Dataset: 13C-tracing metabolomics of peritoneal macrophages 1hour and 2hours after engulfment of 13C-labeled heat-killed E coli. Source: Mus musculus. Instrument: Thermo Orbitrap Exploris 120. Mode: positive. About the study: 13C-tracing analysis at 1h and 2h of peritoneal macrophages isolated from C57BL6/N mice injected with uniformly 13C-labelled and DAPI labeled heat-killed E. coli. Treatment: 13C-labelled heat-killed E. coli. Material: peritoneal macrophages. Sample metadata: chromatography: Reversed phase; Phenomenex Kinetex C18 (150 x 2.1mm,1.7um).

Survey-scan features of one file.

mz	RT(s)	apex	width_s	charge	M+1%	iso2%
144.957	225	1.8e5	2	-	-	-
406.338	225	1.6e5	3	-	-	-
139.963	225	6.4e5	11	-	-	-
433.735	225	6.0e5	3	-	-	-
472.246	225	5.9e5	2	-	-	-
432.764	225	5.4e5	2	2	57	-
70.013	225	5.0e5	3	-	-	-
411.758	225	4.5e5	2	2	60	-
420.764	225	4.4e5	3	2	42	-
102.509	225	4.4e5	3	-	-	-
330.675	225	3.8e5	2	-	-	-
433.298	225	3.8e5	4	2	79	-
196.994	225	3.6e5	2	-	-	-
96.515	225	3.0e5	6	-	-	-
425.749	225	2.9e5	4	-	-	-
421.735	225	2.8e5	5	2	81	-
133.030	225	2.7e5	2	-	-	-
407.756	225	2.4e5	4	-	-	-
360.125	225	1.8e5	2	-	-	-
407.346	225	1.8e5	2	-	-	-
193.999	225	1.6e5	3	-	-	-
491.759	225	1.5e5	2	-	-	-
183.986	226	6.7e5	8	-	-	-
131.022	226	6.0e5	2	-	-	-
175.492	226	5.3e5	4	-	-	-
434.306	226	4.2e5	3	2	66	-
119.515	226	3.9e5	2	-	-	-
200.000	226	3.6e5	9	-	-	-
193.504	226	3.5e5	3	-	-	-
129.525	226	3.1e5	3	-	-	-
261.465	226	3.1e5	3	-	-	-
197.037	226	3.0e5	6	-	-	-
449.727	226	2.9e5	2	-	-	-
139.018	226	2.8e5	6	-	-	-
118.017	226	2.8e5	3	-	-	-
203.022	226	2.5e5	2	-	-	-
341.924	226	2.4e5	2	-	-	-
157.994	226	2.3e5	4	-	-	-
271.895	226	2.1e5	2	-	-	-
161.995	226	2.0e5	5	-	-	-
186.988	226	1.8e5	4	-	-	-
237.020	226	1.8e5	2	-	-	-
306.892	226	1.8e5	4	-	-	-
836.545	226	1.5e5	3	-	-	-
135.970	226	1.5e5	4	-	-	-
108.523	226	1.5e5	3	-	-	-
160.973	226	1.1e5	2	-	-	-
84.081	226	8.1e5	17	-	-	-
131.023	226	6.7e5	2	-	-	-
90.005	226	5.8e5	2	-	-	-
224.012	226	4.6e5	6	-	-	-
313.929	226	3.5e5	4	-	-	-
788.544	226	3.4e5	6	1	51	-
424.766	226	3.2e5	3	2	78	-
97.969	226	3.1e5	3	-	-	-
445.735	226	2.6e5	3	-	-	-
252.460	226	2.6e5	2	-	-	-
168.999	226	2.6e5	5	-	-	-
312.943	226	2.2e5	3	-	-	-
153.959	226	2.1e5	6	-	-	-
425.757	226	1.9e5	3	-	-	-
420.278	226	1.7e5	1	-	-	-
174.999	226	1.7e5	2	-	-	-
172.991	226	1.6e5	4	-	-	-
138.995	226	1.0e6	6	-	-	-
99.056	226	6.9e5	1	-	-	-
149.988	226	5.9e5	4	-	-	-
403.743	226	4.8e5	3	-	-	-
154.475	226	4.5e5	2	-	-	-
142.967	226	3.6e5	4	-	-	-
447.751	226	3.1e5	3	-	-	-
215.980	226	1.9e5	4	-	-	-
813.548	226	1.7e5	3	-	-	-
471.246	227	5.1e5	4	2	85	-
129.536	227	4.3e5	4	-	-	-
166.954	227	2.9e5	3	-	-	-
117.026	227	2.6e5	2	-	-	-
150.996	227	2.5e5	4	-	-	-
155.987	227	2.2e5	3	-	-	-
289.649	227	1.8e5	4	-	-	-
326.920	227	1.7e5	2	-	-	-
179.986	227	1.2e5	2	-	-	-
109.524	227	8.4e5	9	-	-	-
119.514	227	3.8e5	4	-	-	-
117.024	227	2.6e5	5	-	-	-
119.515	227	2.4e5	3	-	-	-
840.576	227	2.3e5	3	-	-	-
89.011	227	2.1e5	4	-	-	-
127.972	227	1.9e5	2	-	-	-
281.651	227	1.8e5	3	-	-	-
125.530	227	7.5e5	3	-	-	-
137.038	227	6.8e5	3	-	-	-
172.006	227	4.0e5	21	-	-	-
166.991	227	3.6e5	4	-	-	-
181.996	227	3.5e5	2	-	-	-
183.982	227	2.4e5	9	-	-	-
193.006	227	2.2e5	5	-	-	-
442.248	227	2.1e5	2	-	-	-
369.352	227	1.4e5	2	-	-	-
131.035	227	6.4e5	4	-	-	-
196.017	227	5.5e5	9	-	-	-
812.545	227	4.9e5	4	-	-	-
98.016	227	2.1e5	2	-	-	-
83.536	227	2.1e5	2	-	-	-
129.979	227	2.0e5	22	-	-	-
105.016	228	5.5e5	3	-	-	-
280.915	228	2.8e5	5	-	-	-
137.987	228	2.2e5	11	-	-	-
133.927	228	2.1e5	3	-	-	-
341.924	228	1.7e5	1	-	-	-
486.961	228	1.7e5	2	-	-	-
346.009	228	7.6e5	4	-	-	-
131.930	228	3.5e5	5	-	-	-
170.961	228	2.9e5	5	-	-	-
122.964	228	2.1e5	6	-	-	-
155.991	228	6.6e5	9	-	-	-
213.983	228	3.9e5	6	-	-	-
481.982	228	3.2e5	3	-	-	-
154.986	228	1.9e5	8	-	-	-
149.956	228	2.1e5	2	-	-	-
94.547	229	2.2e5	5	-	-	-
199.029	229	1.9e5	11	-	-	-
241.884	229	8.6e5	4	-	-	-
199.975	229	2.8e5	3	-	-	-
98.016	229	2.3e5	3	-	-	-
249.957	229	2.1e5	4	-	-	-
259.894	229	5.5e5	3	-	-	-
201.976	229	4.6e5	2	-	-	-
283.910	229	4.2e5	3	-	-	-
131.023	229	2.2e5	5	-	-	-
203.971	230	2.1e5	1	-	-	-
67.996	230	1.7e5	5	-	-	-
343.211	230	1.4e5	3	-	-	-
252.973	230	3.0e5	4	-	-	-
105.520	230	2.6e5	5	-	-	-
294.000	230	1.7e5	2	-	-	-
119.025	230	1.4e5	3	-	-	-
149.940	230	1.4e5	4	-	-	-
250.973	230	1.3e5	1	-	-	-
303.884	230	2.9e5	3	-	-	-
306.892	230	1.6e5	3	-	-	-
261.465	230	1.4e5	2	-	-	-
369.352	230	1.2e5	2	-	-	-
79.018	230	2.1e5	2	-	-	-
176.013	230	1.8e5	10	-	-	-
154.994	230	1.6e5	3	-	-	-
119.536	231	6.5e5	24	-	-	-
131.035	231	4.1e5	4	-	-	-
107.020	231	3.5e5	9	-	-	-
168.484	231	2.8e5	6	-	-	-
91.028	231	2.0e5	8	-	-	-
101.012	231	2.2e5	7	-	-	-
74.096	231	1.7e5	6	-	-	-
181.996	231	2.3e5	2	-	-	-
72.937	231	1.3e5	2	-	-	-
174.021	231	1.3e5	5	-	-	-
140.991	231	1.1e5	2	-	-	-
154.987	231	1.5e5	3	-	-	-
127.972	231	1.5e5	5	-	-	-
96.011	231	1.3e5	3	-	-	-
166.983	231	9.7e4	2	-	-	-
782.856	232	3.0e5	2	-	-	-
277.860	232	1.8e5	19	-	-	-
224.992	232	9.6e4	10	-	-	-
318.887	232	4.9e5	19	-	-	-
83.038	232	2.4e5	4	-	-	-
83.536	233	1.9e5	5	-	-	-
118.017	233	1.2e5	3	-	-	-
185.983	233	1.1e5	2	-	-	-
114.558	233	9.3e4	5	-	-	-
137.964	233	8.4e4	4	-	-	-
158.003	233	1.0e6	17	-	-	-
112.023	233	1.7e5	4	-	-	-
313.929	233	1.0e5	3	-	-	-
200.991	233	1.2e5	5	-	-	-
295.871	233	1.1e5	5	-	-	-
140.041	233	1.0e5	3	-	-	-
138.480	233	2.5e5	18	-	-	-
168.999	233	1.6e5	4	-	-	-
78.999	233	1.4e5	9	-	-	-
150.014	233	1.3e5	8	-	-	-
119.957	233	1.3e5	4	-	-	-
181.996	234	2.0e5	5	-	-	-
261.465	234	1.5e5	4	-	-	-
187.959	234	8.8e4	2	-	-	-
69.994	234	1.2e5	3	-	-	-
201.991	234	8.8e4	2	-	-	-
67.996	234	1.4e5	3	-	-	-
163.984	234	9.2e4	3	-	-	-
154.979	234	8.6e4	5	-	-	-
172.991	234	8.6e4	3	-	-	-
115.964	234	1.0e6	1	-	-	-
169.997	234	8.6e4	2	-	-	-
116.524	235	8.9e5	6	-	-	-
92.006	235	7.6e4	2	-	-	-
202.016	235	7.4e4	3	-	-	-
154.994	235	1.6e5	2	-	-	-
182.990	235	1.4e5	3	-	-	-
97.992	235	8.9e4	5	-	-	-
181.014	235	8.6e4	2	-	-	-
191.001	235	1.6e5	10	-	-	-
82.022	235	1.0e5	3	-	-	-
99.015	235	7.4e4	3	-	-	-
135.970	235	9.5e4	3	-	-	-
312.943	235	8.4e4	8	-	-	-
185.983	235	7.8e4	2	-	-	-
90.510	235	7.7e4	2	-	-	-
187.959	235	7.1e4	1	-	-	-
153.998	235	6.9e4	8	-	-	-
249.939	235	6.5e4	3	-	-	-
110.009	236	1.0e5	5	-	-	-
215.980	236	6.7e4	4	-	-	-
74.060	236	1.2e5	10	-	-	-
166.954	236	8.3e4	4	-	-	-
138.980	236	9.7e4	5	-	-	-
117.935	236	7.0e4	1	-	-	-
486.961	236	5.7e4	4	-	-	-
119.025	237	1.8e5	2	-	-	-
306.892	237	1.3e5	7	-	-	-
132.004	237	9.4e4	4	-	-	-
131.035	237	1.8e5	1	-	-	-
175.012	237	1.2e5	4	-	-	-
133.033	237	9.8e4	7	-	-	-
316.891	237	6.6e4	10	-	-	-
167.982	237	1.2e5	3	-	-	-
102.533	237	8.2e4	5	-	-	-
329.160	237	7.3e4	3	-	-	-
101.012	237	1.0e5	2	-	-	-
145.035	237	1.0e5	11	-	-	-
92.006	237	8.1e4	5	-	-	-
217.998	238	2.6e5	15	-	-	-
173.960	238	1.0e5	6	-	-	-
250.973	238	9.8e4	5	-	-	-
125.536	238	7.7e4	3	-	-	-
170.980	238	7.1e4	8	-	-	-
131.035	238	2.1e5	1	-	-	-
172.991	238	1.1e5	2	-	-	-
91.008	238	1.1e5	3	-	-	-
133.530	238	1.0e5	4	-	-	-
78.500	238	9.0e4	3	-	-	-
132.975	238	8.7e4	15	-	-	-
115.979	238	6.1e4	5	-	-	-
160.972	238	1.3e5	2	-	-	-
187.959	238	1.2e5	6	-	-	-
156.011	238	1.0e5	14	-	-	-
199.013	238	1.0e5	7	-	-	-
386.874	238	8.2e4	7	-	-	-
102.509	238	8.1e4	11	-	-	-
202.012	238	7.3e4	4	-	-	-
163.940	238	5.9e4	2	-	-	-
143.959	239	2.2e5	5	-	-	-
163.991	239	1.7e5	2	-	-	-
219.019	239	1.6e5	13	-	-	-
113.071	239	1.0e5	2	-	-	-
329.919	239	7.5e4	11	-	-	-
248.902	239	7.4e4	2	-	-	-
235.000	239	7.0e4	4	-	-	-
157.994	239	6.5e4	3	-	-	-
127.967	239	5.9e4	2	-	-	-
204.967	239	4.4e5	24	-	-	-
119.029	239	2.9e5	6	-	-	-
131.035	239	1.8e5	3	-	-	-
91.009	239	1.6e5	2	-	-	-
148.472	239	1.3e5	5	-	-	-
288.893	239	9.7e4	6	-	-	-
163.984	239	7.8e4	5	-	-	-
117.530	239	2.3e5	2	-	-	-
275.889	239	9.9e4	9	-	-	-
363.790	239	8.5e4	10	-	-	-
126.956	239	8.3e4	6	-	-	-
249.957	239	8.1e4	13	-	-	-
296.860	239	7.7e4	12	-	-	-
297.917	239	6.2e4	8	-	-	-
140.041	239	6.1e4	2	-	-	-
113.517	239	5.9e4	2	-	-	-
153.127	239	4.9e4	3	-	-	-
201.008	240	8.9e5	25	-	-	-
98.016	240	2.7e5	8	-	-	-
190.993	240	1.4e5	3	-	-	-
154.486	240	8.5e4	6	-	-	-
88.112	240	5.5e4	4	-	-	-
156.976	240	3.2e5	7	-	-	-
89.011	240	1.6e5	4	-	-	-
258.886	240	1.3e5	9	-	-	-
77.001	240	1.3e5	9	-	-	-
170.469	240	9.9e4	8	-	-	-
69.495	240	9.2e4	2	-	-	-
100.932	240	9.0e4	9	-	-	-
96.011	240	8.5e4	8	-	-	-
175.977	240	7.0e4	8	-	-	-
130.967	240	7.0e5	21	-	-	-
305.899	240	4.8e5	12	-	-	-
146.961	240	1.8e5	18	-	-	-
69.994	240	8.9e4	8	-	-	-
408.788	240	7.6e4	6	-	-	-
115.964	240	1.1e6	6	-	-	-
299.913	240	4.4e5	11	-	-	-
112.528	240	3.5e5	15	-	-	-
98.015	240	2.2e5	5	-	-	-
247.943	240	1.6e5	17	-	-	-
154.986	240	1.4e5	3	-	-	-
78.500	240	1.3e5	3	-	-	-
113.518	240	1.2e5	3	-	-	-
89.003	240	9.1e4	6	-	-	-
274.901	240	8.4e4	8	-	-	-
121.966	240	8.3e4	3	-	-	-
199.000	240	6.1e4	5	-	-	-
201.999	240	5.3e4	3	-	-	-
183.988	241	9.7e5	12	1	9	-
304.892	241	7.7e5	13	1	7	-
107.518	241	2.3e5	7	-	-	-
89.011	241	1.6e5	2	-	-	-
82.022	241	1.1e5	3	-	-	-
217.003	241	9.2e4	7	-	-	-
660.773	241	9.1e4	4	-	-	-
137.037	241	9.0e4	3	-	-	-
300.921	241	7.8e4	8	-	-	-
161.494	241	7.4e4	2	-	-	-
225.987	241	5.1e4	4	-	-	-
147.971	241	7.5e5	10	-	-	-
227.983	241	4.7e5	13	-	-	-
302.896	241	1.3e5	8	-	-	-
169.998	241	1.3e5	6	-	-	-
117.935	241	1.1e5	8	-	-	-
197.001	241	1.0e5	8	-	-	-
449.814	241	9.4e4	9	-	-	-
193.989	241	8.3e4	9	-	-	-
202.011	241	7.5e4	1	-	-	-
74.032	241	6.6e4	3	-	-	-
279.857	241	6.5e4	7	-	-	-
292.867	241	5.8e4	4	-	-	-
99.011	241	6.7e5	6	-	-	-
91.505	241	4.8e5	2	-	-	-
404.816	241	2.0e5	10	-	-	-
143.959	241	1.7e5	2	-	-	-
197.993	241	1.7e5	14	-	-	-
326.920	241	1.7e5	7	-	-	-
163.990	241	1.3e5	3	-	-	-
221.994	241	5.4e4	4	-	-	-
200.996	241	6.1e5	25	-	-	-
285.894	241	2.7e5	11	-	-	-
113.961	241	1.8e5	5	-	-	-
190.004	241	1.1e5	2	-	-	-
355.876	241	9.2e4	9	-	-	-
117.025	241	8.4e4	3	-	-	-
202.016	241	8.2e4	12	-	-	-
318.792	241	5.6e4	2	-	-	-
168.484	242	2.2e5	2	-	-	-
359.819	242	1.4e5	8	-	-	-
182.980	242	1.3e5	3	-	-	-
278.897	242	9.2e4	6	-	-	-
481.725	242	9.0e4	9	-	-	-
303.904	242	8.7e4	7	-	-	-
154.475	242	7.2e4	3	-	-	-
153.011	242	6.0e4	8	-	-	-
156.966	242	4.9e5	16	-	-	-
114.964	242	4.8e5	24	-	-	-
242.035	242	2.3e5	18	-	-	-
170.488	242	8.9e4	2	-	-	-
170.981	242	7.7e4	5	-	-	-
110.031	242	7.7e4	5	-	-	-
69.495	242	7.0e4	2	-	-	-
128.951	242	8.1e5	26	-	-	-
96.961	242	1.9e5	4	-	-	-
133.975	242	1.3e5	3	-	-	-
162.998	242	1.3e5	27	-	-	-
182.990	242	1.3e5	4	-	-	-
193.930	242	1.1e5	9	-	-	-
261.465	242	8.8e4	5	-	-	-
373.887	242	6.1e4	3	-	-	-
396.903	243	2.7e5	12	-	-	-
183.021	243	9.4e4	5	-	-	-
394.788	243	6.1e4	6	-	-	-
426.218	243	5.3e4	7	-	-	-
111.969	243	1.0e6	24	-	-	-
195.993	243	8.7e5	9	1	6	-
156.991	243	8.6e5	1	-	-	-
91.505	243	5.9e5	4	-	-	-
114.972	243	1.4e5	13	-	-	-
149.940	243	1.2e5	12	-	-	-
246.862	243	8.3e4	10	-	-	-
88.076	243	8.3e4	8	-	-	-
202.012	243	7.5e4	5	-	-	-
110.018	243	6.0e5	4	-	-	-
276.897	243	5.8e5	12	-	-	-
148.977	243	5.3e5	19	-	-	-
157.974	243	2.0e5	11	-	-	-
149.956	243	1.4e5	4	-	-	-
131.035	243	1.2e5	3	-	-	-
177.980	243	1.0e5	19	-	-	-
175.492	243	7.0e4	5	-	-	-
170.985	243	7.2e4	7	-	-	-
154.486	243	6.5e4	4	-	-	-
294.863	244	2.4e5	20	-	-	-
72.937	244	1.2e5	4	-	-	-
194.983	244	6.0e4	8	-	-	-
146.973	244	1.3e5	2	-	-	-
117.026	244	7.3e4	4	-	-	-
97.992	244	6.4e4	2	-	-	-
318.908	244	5.4e4	5	-	-	-
